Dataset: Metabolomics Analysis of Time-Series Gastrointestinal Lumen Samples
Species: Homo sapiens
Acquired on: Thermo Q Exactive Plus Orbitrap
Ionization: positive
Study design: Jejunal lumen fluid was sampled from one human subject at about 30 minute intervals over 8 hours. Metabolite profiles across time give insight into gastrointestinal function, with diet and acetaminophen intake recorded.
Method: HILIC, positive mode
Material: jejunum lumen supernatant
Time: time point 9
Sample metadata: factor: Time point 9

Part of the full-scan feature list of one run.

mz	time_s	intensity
144.1387	485	3.0e5
344.1826	485	1.9e5
114.0917	486	1.4e6
214.1448	486	4.3e5
185.1655	486	3.7e5
283.1296	486	2.0e5
387.2251	486	1.9e5
463.1431	486	1.9e5
365.1066	486	9.5e5
247.1296	487	4.2e5
260.1614	487	3.5e5
258.1094	487	9.8e5
276.1563	487	7.7e5
280.0915	487	3.7e5
298.1384	487	3.3e5
287.1043	487	2.7e5
303.1673	488	4.4e5
168.0749	488	2.0e5
320.1826	489	7.5e5
219.1346	490	1.2e6
265.1225	490	7.5e5
290.1720	490	5.6e5
214.0308	490	5.3e5
405.2356	490	5.1e5
479.1386	490	5.1e5
101.0793	490	4.6e5
239.1034	490	2.1e5
75.1000	490	2.2e6
102.1280	490	1.8e6
289.1403	490	2.4e5
176.0923	491	8.1e5
280.1301	491	2.0e5
92.0372	491	2.0e5
94.0796	491	6.3e5
90.0552	491	5.7e5
74.0854	491	3.2e5
176.0413	491	2.1e5
88.0760	492	2.4e6
157.0780	492	1.6e6
269.1848	492	1.3e6
136.0486	492	9.3e5
288.1479	492	4.1e5
285.1292	492	3.4e5
246.1456	492	1.8e6
133.0742	492	7.7e5
117.1389	492	6.7e5
465.2834	492	6.4e5
139.0674	492	5.3e5
303.1462	492	4.5e5
136.0931	492	4.2e5
348.1777	492	3.7e5
278.1180	492	2.2e5
487.2651	492	2.1e5
325.1768	492	1.8e6
268.1277	492	1.1e6
217.1300	492	3.0e5
658.3790	492	2.5e5
146.0816	492	2.3e5
432.2466	492	2.1e5
260.1614	493	9.1e5
282.1433	493	7.9e5
214.0326	493	6.4e5
74.0848	493	3.5e5
680.3604	493	3.2e5
295.1298	493	2.1e5
342.1570	493	2.0e5
454.2287	493	1.9e5
227.1010	493	1.9e6
205.1189	493	1.8e6
383.1911	493	1.1e6
122.0968	493	7.6e5
298.1382	493	6.6e5
361.2092	493	6.4e5
511.2500	493	4.4e5
247.0934	493	4.3e5
187.1083	493	4.3e5
320.1251	493	4.2e5
359.2663	493	4.0e5
335.0958	493	3.5e5
283.1297	493	2.7e5
343.1333	493	2.4e5
342.1071	493	2.1e5
134.0192	493	2.0e5
83.0606	494	7.4e5
138.0443	494	4.9e5
276.1564	494	4.6e5
137.0381	494	3.7e5
349.1118	494	3.2e5
198.0880	494	2.7e5
377.0855	494	2.3e5
199.1083	494	2.0e5
337.1116	494	7.5e5
119.0688	494	2.6e5
214.0711	494	2.6e5
270.0858	494	1.9e5
266.1606	495	1.4e6
74.0989	495	3.1e5
479.1385	496	1.9e6
115.1233	496	1.5e6
269.1116	496	6.0e5
